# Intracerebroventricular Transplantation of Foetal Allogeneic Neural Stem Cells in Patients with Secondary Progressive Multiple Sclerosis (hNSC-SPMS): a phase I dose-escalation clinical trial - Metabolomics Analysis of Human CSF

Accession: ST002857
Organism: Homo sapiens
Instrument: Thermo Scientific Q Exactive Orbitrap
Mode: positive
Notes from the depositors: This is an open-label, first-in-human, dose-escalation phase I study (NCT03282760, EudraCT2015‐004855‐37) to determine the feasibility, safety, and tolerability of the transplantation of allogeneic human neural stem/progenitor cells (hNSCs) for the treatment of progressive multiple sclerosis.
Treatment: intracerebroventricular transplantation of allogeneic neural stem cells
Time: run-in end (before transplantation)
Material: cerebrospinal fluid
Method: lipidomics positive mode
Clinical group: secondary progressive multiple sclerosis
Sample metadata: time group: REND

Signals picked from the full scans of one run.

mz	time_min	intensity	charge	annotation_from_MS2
256.8206	0.19	9.5e6	-
254.8235	0.19	7.6e6	-
430.6965	0.19	4.9e6	-
258.8177	0.19	4.9e6	-
432.6935	0.19	4.5e6	-
196.8651	0.19	4.4e6	-
198.8621	0.19	4.4e6	-
372.7378	0.19	4.0e6	-
314.7791	0.19	3.8e6	-
374.7348	0.19	3.4e6	-
490.6522	0.19	3.3e6	-
488.6551	0.19	3.0e6	-
434.6905	0.19	2.4e6	-
316.7763	0.19	2.4e6	-
312.7821	0.19	2.4e6	-
428.6994	0.19	2.2e6	-
548.6108	0.19	2.2e6	-
492.6492	0.19	2.1e6	-
370.7408	0.19	2.1e6	-
782.4414	0.19	1.7e6	-
550.6077	0.19	1.7e6	-
546.6138	0.19	1.7e6	-
780.4442	0.19	1.5e6	-
606.5691	0.19	1.5e6	-
200.8592	0.19	1.5e6	-
376.7318	0.19	1.4e6	-
608.5661	0.19	1.4e6	-
784.4383	0.19	1.4e6	-
138.9064	0.19	1.3e6	-
486.6581	0.19	1.2e6	-
777.4862	0.19	1.0e6	-
260.8148	0.19	1.0e6	-
604.5721	0.19	9.9e5	-
775.4891	0.19	9.0e5	-
778.4474	0.19	8.4e5	-
494.6462	0.19	8.3e5	-
779.4833	0.19	8.2e5	-
162.1124	0.19	8.2e5	-	C7H16NO3+
140.9034	0.19	8.1e5	-
436.6875	0.19	7.8e5	-
552.6048	0.19	7.7e5	-
772.5308	0.19	7.6e5	-
318.7734	0.19	7.6e5	-
770.5344	0.19	7.5e5	-
786.4358	0.19	7.4e5	-
610.5631	0.19	7.2e5	-
666.5246	0.19	7.1e5	-
664.5276	0.19	7.0e5	-
169.0584	0.19	6.6e5	-
544.6166	0.19	5.9e5	-
494.8428	0.19	5.8e5	-
662.5307	0.19	5.5e5	-
241.1546	0.19	5.4e5	-
773.4925	0.19	5.1e5	-
898.3589	0.19	5.0e5	-
840.4003	0.19	5.0e5	-
364.9162	0.19	4.5e5	-
958.3146	0.19	4.5e5	-
446.6705	0.19	4.1e5	-
496.8398	0.19	3.6e5	-
378.7289	0.19	3.4e5	-
482.8303	0.19	3.3e5	-
306.9575	0.19	3.3e5	-
164.9480	0.21	3.5e5	-
178.8990	0.23	5.8e5	-
236.8577	0.23	5.5e5	-
238.8547	0.23	5.1e5	-
378.8163	0.23	5.0e5	-
354.7718	0.23	4.6e5	-
180.8961	0.23	3.9e5	-
302.8292	0.23	3.7e5	-
412.7304	0.23	3.5e5	-
376.8193	0.23	3.5e5	-
296.8133	0.23	3.3e5	-
784.4386	0.27	8.3e5	-
272.7946	0.27	5.5e5	-
270.7975	0.27	4.2e5	-
448.6675	0.27	3.5e5	-
274.7916	0.27	3.4e5	-
388.7118	0.27	3.4e5	-
203.0526	0.29	1.2e7	1
220.9096	0.29	7.9e6	-
222.9066	0.29	5.1e6	-
217.1047	0.29	4.2e6	1
442.8742	0.29	3.9e6	1
191.0403	0.29	3.7e6	1
420.8267	0.29	3.3e6	-
261.1308	0.29	3.1e6	1
418.8297	0.29	2.5e6	-
278.8681	0.29	2.4e6	-
502.8299	0.29	2.2e6	-
280.8651	0.29	2.2e6	-
396.7824	0.29	2.0e6	-
302.9126	0.29	1.8e6	-
584.8330	0.29	1.7e6	-
362.8681	0.29	1.7e6	-
500.8329	0.29	1.6e6	-
360.8711	0.29	1.6e6	-
478.7855	0.29	1.6e6	-
560.7887	0.29	1.6e6	-
